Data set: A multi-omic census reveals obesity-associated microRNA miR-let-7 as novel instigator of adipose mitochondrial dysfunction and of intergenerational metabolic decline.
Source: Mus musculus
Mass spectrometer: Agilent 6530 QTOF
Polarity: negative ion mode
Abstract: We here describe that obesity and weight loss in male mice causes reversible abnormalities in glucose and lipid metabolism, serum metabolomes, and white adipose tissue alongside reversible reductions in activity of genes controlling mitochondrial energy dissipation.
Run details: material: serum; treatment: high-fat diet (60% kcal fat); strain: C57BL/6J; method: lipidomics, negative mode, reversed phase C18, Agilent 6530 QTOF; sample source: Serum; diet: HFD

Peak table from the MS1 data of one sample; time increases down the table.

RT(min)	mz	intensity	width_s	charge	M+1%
11.97	142.121	1.3e3	17	-	-
11.97	467.012	1.2e3	5	-	-
11.97	319.231	1.2e3	4	-	-
11.98	827.010	1.3e3	18	-	-
11.98	219.013	1.1e3	7	-	-
11.98	401.139	1.1e3	9	-	-
11.98	454.121	1.1e3	51	-	-
11.99	274.968	1.4e3	40	-	-
11.99	375.181	1.4e3	14	-	-
11.99	880.045	1.3e3	19	-	-
11.99	909.000	1.1e3	41	-	-
12.00	499.041	2.2e3	42	-	-
12.00	390.009	1.9e3	4	-	-
12.00	449.011	1.7e3	7	-	-
12.00	693.009	1.5e3	20	-	-
12.00	297.087	1.4e3	21	-	-
12.00	219.009	1.4e3	13	-	-
12.00	284.271	1.3e3	30	-	-
12.01	202.038	1.2e3	6	-	-
12.01	520.910	1.1e3	6	-	-
12.02	233.032	1.3e3	6	-	-
12.02	859.011	1.2e3	36	-	-
12.03	523.002	1.8e3	10	-	-
12.03	531.013	1.5e3	3	-	-
12.03	174.007	1.5e3	14	-	-
12.03	449.018	1.4e3	2	-	-
12.03	478.995	1.3e3	10	-	-
12.03	170.011	1.3e3	11	-	-
12.03	238.999	1.3e3	3	-	-
12.03	373.205	1.2e3	7	-	-
12.03	241.099	1.1e3	11	-	-
12.04	785.009	2.6e3	256	1	35
12.05	134.049	1.7e3	7	-	-
12.05	745.020	1.4e3	24	-	-
12.06	605.005	1.7e3	18	-	-
12.06	423.132	1.2e3	4	-	-
12.06	233.035	1.2e3	8	-	-
12.06	469.204	2.2e3	12	-	-
12.06	160.062	1.1e3	17	-	-
12.07	447.026	2.6e3	9	-	-
12.07	482.155	1.6e3	87	-	-
12.07	865.021	1.4e3	15	-	-
12.07	169.066	1.3e3	3	-	-
12.07	1018.997	1.2e3	88	-	-
12.08	520.965	1.6e3	5	-	-
12.08	711.017	1.3e3	62	-	-
12.09	321.005	3.6e3	153	-	-
12.09	134.053	1.2e3	4	-	-
12.10	415.309	1.5e3	37	-	-
12.10	1043.039	1.4e3	48	-	-
12.10	353.208	1.4e3	18	-	-
12.10	270.093	1.1e3	23	-	-
12.11	663.032	1.6e3	19	-	-
12.11	702.030	1.1e3	30	-	-
12.11	101.003	2.5e3	16	-	-
12.11	373.205	1.3e3	22	-	-
12.11	1012.984	1.3e3	47	-	-
12.12	531.004	1.6e3	4	-	-
12.12	895.006	1.2e3	9	-	-
12.12	151.002	1.2e3	11	-	-
12.12	376.101	1.2e3	5	-	-
12.12	538.026	1.1e3	25	-	-
12.13	340.134	1.2e3	4	-	-
12.13	241.095	1.1e3	7	-	-
12.14	949.011	1.4e3	142	-	-
12.14	633.238	1.3e3	3	-	-
12.15	102.937	1.2e3	27	-	-
12.16	356.970	1.7e3	134	-	-
12.16	197.967	1.4e3	64	-	-
12.16	146.974	1.3e3	27	-	-
12.16	271.088	1.3e3	7	-	-
12.16	159.080	2.5e3	18	-	-
12.16	469.208	2.1e3	3	-	-
12.16	551.215	1.7e3	4	-	-
12.16	221.004	1.7e3	24	-	-
12.17	299.151	1.3e3	6	-	-
12.17	181.068	1.2e3	4	-	-
12.18	529.009	1.9e3	9	-	-
12.18	423.133	1.5e3	17	-	-
12.19	179.064	1.2e3	4	-	-
12.19	297.088	1.1e3	15	-	-
12.20	225.026	2.2e3	17	-	-
12.20	217.126	2.0e3	9	-	-
12.20	308.002	1.5e3	6	-	-
12.21	225.030	1.7e3	3	-	-
12.21	270.092	1.2e3	5	-	-
12.21	793.007	1.2e3	21	-	-
12.21	385.002	1.1e3	10	-	-
12.21	288.015	3.5e3	19	-	-
12.21	219.012	1.5e3	9	-	-
12.21	449.017	1.4e3	9	-	-
12.22	155.004	2.9e3	14	-	-
12.22	155.031	1.8e3	12	-	-
12.22	179.061	1.6e3	7	-	-
12.22	745.027	1.5e3	33	-	-
12.22	401.136	1.2e3	11	-	-
12.23	265.151	2.4e3	88	-	-
12.23	209.008	2.0e3	75	-	-
12.23	221.007	1.3e3	3	-	-
12.24	203.104	1.1e3	12	-	-
12.25	134.050	1.6e3	33	-	-
12.25	693.014	1.4e3	13	-	-
12.26	353.213	1.3e3	7	-	-
12.27	321.006	2.9e3	8	-	-
12.28	447.023	2.9e3	9	-	-
12.28	240.101	2.2e3	59	-	-
12.28	478.993	1.6e3	32	-	-
12.28	202.037	1.3e3	9	-	-
12.29	113.075	2.8e3	3	-	-
12.29	174.006	1.6e3	99	-	-
12.29	895.014	1.4e3	16	-	-
12.29	421.160	1.2e3	11	-	-
12.30	471.035	2.2e3	58	-	-
12.30	724.999	1.6e3	184	-	-
12.30	464.140	1.4e3	41	-	-
12.30	198.047	1.3e3	9	-	-
12.30	704.011	1.2e3	44	-	-
12.30	482.155	1.2e3	53	-	-
12.30	241.098	1.1e3	7	-	-
12.30	403.118	1.1e3	2	-	-
12.30	155.009	2.7e3	2	-	-
12.30	159.080	2.6e3	6	-	-
12.30	684.981	2.1e3	148	-	-
12.30	299.146	1.3e3	9	-	-
12.30	212.102	1.2e3	14	-	-
12.30	896.988	1.2e3	3	-	-
12.30	261.140	1.1e3	20	-	-
12.31	240.104	1.9e3	3	-	-
12.31	531.011	1.8e3	48	-	-
12.31	101.021	1.7e3	3	-	-
12.31	311.173	1.5e3	17	-	-
12.31	568.997	1.3e3	34	-	-
12.31	233.034	1.1e3	8	-	-
12.32	276.996	2.7e3	158	-	-
12.32	663.036	1.6e3	15	-	-
12.32	827.017	1.2e3	15	-	-
12.33	253.038	1.8e3	6	-	-
12.33	239.001	1.5e3	9	-	-
12.33	423.000	1.3e3	17	-	-
12.34	523.003	2.0e3	44	-	-
12.34	915.012	1.6e3	85	-	-
12.35	308.006	1.6e3	7	-	-
12.35	1079.982	1.6e3	74	-	-
12.36	283.035	3.2e3	8	-	-
12.37	551.220	1.8e3	8	-	-
12.37	221.003	1.5e3	12	-	-
12.37	233.033	1.4e3	12	-	-
12.37	227.204	1.4e3	49	-	-
12.37	421.157	1.2e3	8	-	-
12.38	101.004	2.6e3	21	-	-
12.38	769.003	1.2e3	14	-	-
12.38	1094.984	1.2e3	15	-	-
12.39	441.000	2.2e3	10	-	-
12.39	693.008	1.5e3	5	-	-
12.39	792.862	1.3e3	44	-	-
12.40	663.029	1.5e3	7	-	-
12.40	895.004	1.2e3	13	-	-
12.40	978.993	1.1e3	29	-	-
12.40	142.119	1.3e3	14	-	-
12.41	769.010	1.1e3	6	-	-
12.42	401.135	1.4e3	14	-	-
12.42	219.010	1.2e3	20	-	-
12.44	197.966	1.5e3	19	-	-
12.44	799.038	1.2e3	5	-	-
12.45	155.005	3.2e3	12	-	-
12.45	239.004	1.4e3	7	-	-
12.45	240.101	2.3e3	31	-	-
12.45	217.125	2.0e3	5	-	-
12.45	467.010	1.2e3	21	-	-
12.45	286.187	1.2e3	21	-	-
12.46	353.208	1.5e3	8	-	-
12.46	271.088	1.4e3	13	-	-
12.46	385.005	1.1e3	8	-	-
12.47	423.125	1.4e3	18	-	-
12.47	203.106	1.2e3	9	-	-
12.47	212.105	1.2e3	4	-	-
12.47	202.033	1.1e3	3	-	-
12.48	553.035	2.0e3	71	-	-
12.48	309.177	1.8e3	46	-	-
12.48	155.031	1.6e3	5	-	-
12.48	663.040	1.6e3	4	-	-
12.48	775.006	1.3e3	25	-	-
12.48	195.089	1.1e3	4	-	-
12.49	271.092	1.6e3	18	-	-
12.49	717.032	1.4e3	6	-	-
12.50	636.015	1.6e3	67	-	-
12.50	337.231	1.1e3	4	-	-
12.50	179.063	1.4e3	13	-	-
12.50	859.013	1.2e3	27	-	-
12.53	253.036	2.3e3	108	-	-
12.53	225.028	2.1e3	10	-	-
12.53	341.114	2.0e3	31	-	-
12.53	297.085	1.5e3	11	-	-
12.54	155.008	2.5e3	4	-	-
12.55	663.034	1.5e3	6	-	-
12.55	547.021	1.3e3	69	-	-
12.55	373.206	1.1e3	8	-	-
12.55	403.118	1.2e3	6	-	-
12.55	274.966	1.1e3	10	-	-
12.56	308.003	1.8e3	13	-	-
12.56	226.002	1.7e3	5	-	-
12.56	212.101	1.1e3	5	-	-
12.57	520.969	2.1e3	36	-	-
12.57	217.125	1.9e3	6	-	-
12.57	422.997	1.3e3	21	-	-
12.57	921.023	1.2e3	6	-	-
12.58	283.037	3.3e3	12	-	-
12.58	447.036	2.9e3	6	-	-
12.58	695.009	2.2e3	313	-	-
12.59	241.097	1.1e3	4	-	-
12.59	239.007	1.4e3	15	-	-
12.59	629.022	1.4e3	90	-	-
12.59	353.211	1.3e3	27	-	-
12.60	529.017	1.8e3	5	-	-
12.60	301.011	1.8e3	48	-	-
12.61	446.983	2.4e3	6	-	-
12.61	551.220	1.9e3	6	-	-
12.61	520.910	1.1e3	4	-	-
12.62	449.015	1.7e3	15	-	-
12.62	170.011	1.2e3	27	-	-
12.63	311.172	1.6e3	15	-	-
12.63	221.007	1.5e3	6	-	-
12.63	718.019	1.4e3	58	-	-
12.63	382.136	1.4e3	53	-	-
12.63	827.011	1.2e3	14	-	-
12.63	1012.990	1.2e3	9	-	-
12.63	219.014	1.1e3	3	-	-
12.64	353.215	1.3e3	3	-	-
12.64	303.005	1.1e3	20	-	-
12.64	159.080	2.7e3	6	-	-
12.64	711.019	1.2e3	21	-	-
12.64	1116.975	1.1e3	28	-	-
12.64	297.086	1.1e3	9	-	-
12.65	457.005	1.7e3	2	-	-
12.65	663.040	1.6e3	5	-	-
12.65	568.994	1.2e3	16	-	-
12.66	687.006	1.7e3	75	-	-
12.66	636.021	1.4e3	9	-	-
12.66	1119.020	1.3e3	20	-	-
12.66	146.976	1.3e3	10	-	-
12.66	337.237	1.3e3	8	-	-
12.66	269.244	1.1e3	10	-	-
12.67	447.021	2.8e3	6	-	-
12.67	225.028	2.1e3	11	-	-
12.67	151.003	1.4e3	40	-	-
12.67	997.010	1.3e3	60	-	-
12.67	650.995	1.3e3	55	-	-
12.68	101.006	2.5e3	21	-	-
12.68	139.011	1.3e3	15	-	-
12.68	212.100	1.2e3	4	-	-
12.69	155.004	3.0e3	24	-	-
12.69	457.002	2.1e3	58	-	-
12.69	465.019	1.4e3	57	-	-
12.69	198.045	1.1e3	26	-	-
12.69	793.011	1.2e3	29	-	-
12.70	253.221	2.4e3	33	-	-
12.71	155.033	1.8e3	10	-	-
12.71	217.126	1.8e3	14	-	-
12.71	221.004	1.4e3	12	-	-
12.72	365.033	2.5e3	17	-	-
12.72	895.014	1.3e3	35	-	-
12.73	446.985	2.2e3	3	-	-
12.73	611.007	2.0e3	11	-	-
12.73	799.032	1.2e3	19	-	-
12.74	983.005	2.4e3	105	-	-
12.74	792.861	1.8e3	18	-	-
12.74	233.034	1.7e3	12	-	-
12.74	101.021	1.7e3	4	-	-
12.74	202.037	1.3e3	6	-	-
12.74	527.994	1.1e3	12	-	-
12.74	283.037	3.3e3	52	-	-
12.74	374.998	1.5e3	14	-	-
12.74	636.014	1.5e3	4	-	-
12.75	271.089	1.5e3	18	-	-
12.75	656.888	1.2e3	17	-	-
12.77	308.004	1.9e3	11	-	-
12.77	415.309	1.2e3	36	-	-
12.78	775.015	1.3e3	13	-	-
12.78	581.397	1.2e3	48	-	-
12.78	1119.020	1.2e3	24	-	-
12.79	423.128	1.3e3	4	-	-
12.79	169.065	1.2e3	25	-	-
12.79	155.031	2.0e3	22	-	-
12.80	389.034	2.7e3	112	-	-
12.81	146.974	1.6e3	7	-	-
12.81	203.104	1.2e3	19	-	-
12.81	467.006	1.1e3	6	-	-
12.82	718.025	1.2e3	5	-	-
12.83	311.171	1.7e3	12	-	-
12.83	309.185	1.3e3	3	-	-
12.83	303.002	1.1e3	3	-	-
12.84	159.080	2.8e3	10	-	-
12.84	373.203	1.2e3	14	-	-
12.84	711.026	1.2e3	5	-	-
12.84	233.037	1.2e3	4	-	-
12.84	359.191	1.1e3	22	-	-
12.84	365.033	2.8e3	40	-	-
12.84	225.030	1.9e3	4	-	-
12.85	319.234	1.6e3	53	-	-
12.85	745.027	1.4e3	7	-	-
12.85	449.019	1.3e3	8	-	-
12.85	1125.043	1.3e3	28	-	-
12.86	978.996	1.2e3	50	-	-
12.87	529.009	2.1e3	11	-	-
12.88	301.012	1.6e3	32	-	-
12.88	384.177	1.3e3	12	-	-
12.88	319.232	1.4e3	12	-	-
12.88	814.996	1.3e3	67	-	-
12.88	375.003	1.2e3	12	-	-
12.88	212.105	1.2e3	15	-	-
12.89	256.240	2.3e3	95	-	-
12.89	225.026	2.3e3	10	-	-
12.89	261.141	1.1e3	11	-	-
12.90	447.020	2.9e3	12	-	-
12.90	663.043	1.7e3	4	-	-
12.90	745.035	1.5e3	31	-	-
12.90	221.006	1.2e3	3	-	-
12.90	203.108	1.2e3	8	-	-
12.91	325.189	1.4e3	3	-	-
12.92	311.168	1.6e3	7	-	-
12.92	233.033	1.3e3	4	-	-
12.92	423.127	1.3e3	4	-	-
12.92	401.134	1.2e3	14	-	-
12.93	359.000	2.4e3	79	-	-
12.93	382.135	1.2e3	7	-	-
12.93	151.003	1.2e3	8	-	-
12.93	217.165	1.1e3	4	-	-
12.94	374.998	1.5e3	6	-	-
12.94	629.021	1.4e3	21	-	-
12.94	383.012	1.1e3	6	-	-
12.95	325.186	1.2e3	16	-	-
12.95	538.029	1.2e3	94	-	-
12.96	181.073	1.3e3	5	-	-
12.96	169.065	1.1e3	8	-	-
12.97	311.174	1.6e3	7	-	-
12.97	568.995	1.2e3	5	-	-
12.98	277.187	2.9e3	49	-	-
12.98	551.216	2.2e3	12	-	-
12.98	1037.018	2.1e3	90	-	-
12.98	449.015	1.6e3	4	-	-
12.98	793.013	1.2e3	22	-	-
12.98	359.190	1.2e3	10	-	-
12.98	101.002	2.5e3	10	-	-
12.98	423.121	1.4e3	5	-	-
12.98	241.100	1.2e3	6	-	-
12.98	827.018	1.2e3	18	-	-
13.00	225.030	2.0e3	6	-	-
13.01	523.002	1.9e3	26	-	-
13.01	663.039	1.9e3	29	-	-
13.01	373.203	1.4e3	9	-	-
13.01	128.037	1.1e3	6	-	-
13.02	404.995	1.2e3	38	-	-
13.03	447.034	2.8e3	15	-	-
13.03	203.107	1.2e3	7	-	-
13.03	857.008	1.2e3	8	-	-
13.03	692.001	1.2e3	19	-	-
13.03	840.992	1.2e3	10	-	-
13.03	410.319	1.1e3	14	-	-
13.03	337.230	1.1e3	4	-	-
13.03	155.004	2.7e3	82	-	-
13.03	650.997	1.3e3	39	-	-
13.03	1080.984	1.1e3	67	-	-
13.04	422.135	1.7e3	36	-	-
13.04	363.254	1.3e3	20	-	-
13.04	219.008	1.3e3	3	-	-
13.04	958.980	1.2e3	77	-	-
13.04	212.103	1.2e3	9	-	-
13.04	382.139	1.2e3	5	-	-
13.04	627.216	1.1e3	6	-	-
13.05	1037.023	2.4e3	5	-	-
13.05	253.037	2.0e3	16	-	-
13.05	421.163	1.2e3	8	-	-
13.05	367.037	1.2e3	4	-	-
13.06	270.094	1.5e3	38	-	-
13.06	303.006	1.2e3	64	-	-
13.06	650.987	1.2e3	5	-	-
13.08	602.978	2.6e3	232	-	-
13.08	374.999	1.2e3	25	-	-
13.08	159.080	2.7e3	10	-	-
13.08	146.974	1.5e3	20	-	-
13.08	142.118	1.4e3	11	-	-
13.08	285.033	1.1e3	6	-	-
13.09	289.021	1.4e3	11	-	-
13.09	385.007	1.2e3	8	-	-
13.09	221.006	1.1e3	8	-	-
13.10	239.003	1.5e3	11	-	-
13.10	478.992	1.2e3	9	-	-
13.11	101.007	2.4e3	5	-	-
13.12	930.988	1.3e3	76	-	-
13.12	486.993	1.3e3	65	-	-
13.12	977.014	1.2e3	39	-	-
13.12	308.003	2.2e3	34	-	-
13.12	375.182	1.8e3	98	-	-
13.12	769.005	1.7e3	78	-	-
13.12	337.236	1.5e3	31	-	-
13.12	962.046	1.3e3	42	-	-
13.13	732.996	1.4e3	116	-	-
13.14	225.027	1.9e3	9	-	-
13.14	706.979	1.1e3	8	-	-
13.15	382.138	1.4e3	8	-	-
